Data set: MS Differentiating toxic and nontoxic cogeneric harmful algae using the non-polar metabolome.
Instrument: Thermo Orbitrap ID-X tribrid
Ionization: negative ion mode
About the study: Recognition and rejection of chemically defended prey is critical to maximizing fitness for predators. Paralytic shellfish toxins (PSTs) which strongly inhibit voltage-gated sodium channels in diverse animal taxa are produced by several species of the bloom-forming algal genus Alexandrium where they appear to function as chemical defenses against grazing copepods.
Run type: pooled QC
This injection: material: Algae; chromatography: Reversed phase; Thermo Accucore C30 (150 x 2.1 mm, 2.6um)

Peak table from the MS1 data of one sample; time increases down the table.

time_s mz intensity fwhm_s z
308 291.008 1.7e5 44 -
308 276.992 1.1e5 40 -
309 241.011 1.0e5 21 -
309 779.652 2.4e5 5 1
309 259.002 1.4e5 34 -
309 308.998 1.4e5 32 -
309 769.547 1.1e5 6 1
311 729.512 2.5e5 5 1
311 1080.698 1.4e5 4 1
311 951.592 1.3e5 9 1
311 337.029 1.1e5 32 -
311 660.488 3.2e5 6 1
311 805.668 3.1e5 5 1
312 469.030 1.1e5 27 -
312 774.465 1.1e5 4 1
312 1227.670 3.9e5 5 1
312 653.480 2.7e5 4 1
312 613.331 1.4e5 4 2
313 785.566 4.9e5 5 1
313 627.465 2.8e5 3 1
313 753.556 1.2e5 3 1
313 649.513 4.3e5 4 1
313 695.504 2.7e5 4 1
313 686.503 1.3e5 6 1
313 853.554 1.3e5 4 1
313 800.553 1.0e5 3 -
313 622.586 1.0e5 8 -
314 642.531 4.0e5 4 1
314 719.656 1.9e5 9 1
314 639.484 1.6e5 5 -
314 511.485 1.6e5 4 -
314 584.525 4.3e5 5 1
314 749.534 2.3e5 5 1
314 571.497 2.2e5 4 -
314 592.575 1.8e5 7 -
314 993.646 1.4e5 14 1
314 705.640 1.3e5 6 1
314 638.536 1.2e5 4 1
314 1086.648 1.2e5 4 1
314 537.490 1.1e5 7 1
314 731.594 1.1e5 3 -
315 1018.661 6.5e5 4 1
315 665.500 6.4e5 4 1
315 1253.974 5.6e5 4 1
315 1066.655 5.1e5 4 1
315 1279.973 3.0e5 3 1
315 1252.976 1.7e5 3 -
315 1115.609 1.4e5 6 1
315 1225.981 1.3e5 3 1
315 940.645 1.3e5 4 1
315 828.581 1.2e5 4 -
315 667.515 1.1e5 3 -
315 891.599 1.1e5 2 -
315 981.524 1.1e5 6 1
316 855.636 1.5e5 4 1
316 1541.164 1.3e5 3 1
316 984.543 1.3e5 4 -
316 625.460 1.2e5 4 -
316 1323.308 1.0e5 3 1
316 523.511 1.0e5 4 -
316 635.598 1.5e5 6 1
316 1548.028 1.5e5 4 1
316 1626.110 1.4e5 3 1
317 736.535 3.4e5 4 1
317 1490.058 2.9e5 3 1
317 658.518 2.2e5 3 1
317 1859.206 2.2e5 4 1
317 747.484 6.6e5 4 1
317 1577.079 3.8e5 3 1
317 764.581 2.3e5 6 1
317 1542.024 1.7e5 3 1
317 1684.084 1.6e5 4 1
317 952.518 1.6e5 2 -
317 970.525 1.5e5 3 -
317 951.514 1.3e5 9 -
318 782.525 2.6e5 5 1
318 173.435 2.2e5 3 -
318 1699.094 2.0e5 6 1
318 946.501 1.7e5 7 1
318 746.487 1.6e5 4 -
318 997.518 1.3e5 3 1
318 943.501 6.5e5 6 1
318 173.436 1.9e5 4 -
318 1836.062 1.9e5 5 1
319 1570.037 2.5e5 4 1
319 1725.109 4.9e5 4 1
319 1132.826 1.3e5 5 1
319 1008.535 1.0e5 3 -
320 705.512 2.4e5 5 1
320 945.498 2.3e5 6 -
320 1089.504 1.9e5 6 1
320 773.499 1.5e5 3 -
320 1840.069 1.5e5 5 -
321 1069.666 1.4e5 4 1
322 884.564 3.5e5 5 1
322 1479.041 2.0e5 3 1
322 1517.058 1.7e5 2 1
322 722.503 1.7e5 4 1
322 676.513 1.5e5 4 1
322 621.582 1.3e5 6 1
